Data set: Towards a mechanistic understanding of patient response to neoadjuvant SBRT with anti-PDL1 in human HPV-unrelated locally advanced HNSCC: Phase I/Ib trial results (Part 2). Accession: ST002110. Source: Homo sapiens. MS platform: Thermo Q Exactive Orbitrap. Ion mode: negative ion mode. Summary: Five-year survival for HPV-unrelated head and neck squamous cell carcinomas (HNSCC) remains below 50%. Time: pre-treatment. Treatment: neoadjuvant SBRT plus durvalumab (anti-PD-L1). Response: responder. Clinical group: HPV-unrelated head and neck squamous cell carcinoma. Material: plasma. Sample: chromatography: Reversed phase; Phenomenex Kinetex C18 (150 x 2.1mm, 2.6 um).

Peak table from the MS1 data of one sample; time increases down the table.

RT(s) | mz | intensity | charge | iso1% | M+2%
112 | 251.113 | 1.5e4 | - | - | -
112 | 134.024 | 1.5e4 | - | - | -
112 | 141.066 | 1.1e4 | - | - | -
112 | 554.346 | 1.4e5 | - | - | -
112 | 165.040 | 1.4e5 | - | - | -
112 | 345.050 | 1.1e5 | 1 | 16 | 11
112 | 175.112 | 1.1e5 | - | - | -
112 | 237.098 | 9.8e4 | - | - | -
112 | 564.331 | 8.0e4 | - | - | -
112 | 583.381 | 6.8e4 | 1 | 23 | -
112 | 558.333 | 4.5e4 | 1 | 34 | -
112 | 583.256 | 4.4e4 | - | - | -
112 | 211.133 | 3.2e4 | - | - | -
112 | 225.062 | 3.0e4 | - | - | -
112 | 578.347 | 2.9e4 | - | - | -
112 | 636.349 | 2.7e4 | - | - | -
112 | 301.166 | 2.0e4 | - | - | -
112 | 297.171 | 1.9e4 | - | - | -
112 | 305.033 | 1.7e4 | - | - | -
112 | 378.241 | 1.7e4 | - | - | -
112 | 209.081 | 1.6e4 | - | - | -
112 | 349.203 | 1.4e4 | - | - | -
112 | 273.075 | 1.4e4 | - | - | -
112 | 209.118 | 1.4e4 | - | - | -
112 | 405.268 | 1.3e4 | - | - | -
112 | 508.340 | 1.2e4 | - | - | -
112 | 532.299 | 1.2e4 | - | - | -
112 | 288.182 | 1.1e4 | - | - | -
112 | 403.252 | 1.1e4 | - | - | -
113 | 404.129 | 5.3e4 | - | - | -
113 | 463.307 | 1.6e4 | - | - | -
113 | 301.202 | 1.6e4 | - | - | -
113 | 169.122 | 3.2e4 | - | - | -
113 | 223.028 | 2.1e4 | - | - | -
113 | 226.145 | 1.3e4 | - | - | -
113 | 174.066 | 1.0e4 | - | - | -
113 | 871.691 | 6.9e3 | - | - | -
114 | 507.223 | 1.5e5 | - | - | -
114 | 136.890 | 1.5e5 | - | - | -
114 | 222.125 | 1.4e5 | - | - | -
114 | 197.807 | 1.1e5 | - | - | -
114 | 189.055 | 1.1e5 | - | - | -
114 | 283.104 | 1.1e5 | - | - | -
114 | 195.810 | 9.4e4 | - | - | -
114 | 310.164 | 8.2e4 | - | - | -
114 | 278.153 | 8.1e4 | - | - | -
114 | 161.099 | 7.8e4 | - | - | -
114 | 163.075 | 7.6e4 | - | - | -
114 | 254.176 | 7.5e4 | - | - | -
114 | 255.233 | 7.3e4 | 1 | 19 | -
114 | 329.233 | 6.2e4 | - | - | -
114 | 223.118 | 5.8e4 | - | - | -
114 | 199.804 | 5.5e4 | - | - | -
114 | 227.165 | 4.9e4 | - | - | -
114 | 135.894 | 4.8e4 | - | - | -
114 | 359.066 | 4.8e4 | - | - | -
114 | 135.944 | 3.9e4 | - | - | -
114 | 297.119 | 3.6e4 | - | - | -
114 | 153.867 | 3.5e4 | - | - | -
114 | 570.368 | 3.5e4 | - | - | -
114 | 295.086 | 3.3e4 | - | - | -
114 | 208.105 | 3.1e4 | - | - | -
114 | 96.055 | 3.1e4 | - | - | -
114 | 225.149 | 3.1e4 | - | - | -
114 | 165.077 | 2.8e4 | - | - | -
114 | 158.911 | 2.7e4 | - | - | -
114 | 160.910 | 2.4e4 | - | - | -
114 | 487.327 | 2.2e4 | - | - | -
114 | 299.186 | 2.2e4 | - | - | -
114 | 115.002 | 2.0e4 | - | - | -
114 | 123.901 | 1.8e4 | - | - | -
114 | 205.107 | 1.7e4 | - | - | -
114 | 560.330 | 1.5e4 | - | - | -
114 | 245.176 | 1.4e4 | - | - | -
114 | 169.833 | 1.2e4 | - | - | -
114 | 267.109 | 1.2e4 | - | - | -
114 | 371.138 | 1.2e4 | - | - | -
114 | 182.118 | 1.1e4 | - | - | -
114 | 343.071 | 1.1e4 | - | - | -
114 | 193.072 | 1.0e4 | - | - | -
114 | 749.575 | 1.0e4 | - | - | -
114 | 216.853 | 1.0e4 | - | - | -
114 | 259.191 | 9.9e3 | - | - | -
114 | 219.088 | 9.8e3 | - | - | -
114 | 284.268 | 8.8e3 | - | - | -
114 | 640.292 | 8.5e3 | - | - | -
114 | 325.202 | 8.3e3 | - | - | -
114 | 604.362 | 8.0e3 | - | - | -
114 | 240.160 | 1.6e5 | 1 | 16 | -
114 | 138.018 | 1.3e5 | - | - | -
114 | 534.985 | 1.2e5 | - | - | -
114 | 407.208 | 1.2e5 | - | - | -
114 | 136.039 | 5.2e4 | - | - | -
114 | 325.166 | 4.8e4 | - | - | -
114 | 269.176 | 2.2e4 | - | - | -
114 | 745.551 | 2.0e4 | - | - | -
114 | 265.108 | 1.9e4 | - | - | -
114 | 857.675 | 1.7e4 | 1 | 54 | -
114 | 419.151 | 1.7e4 | - | - | -
114 | 389.274 | 1.4e4 | - | - | -
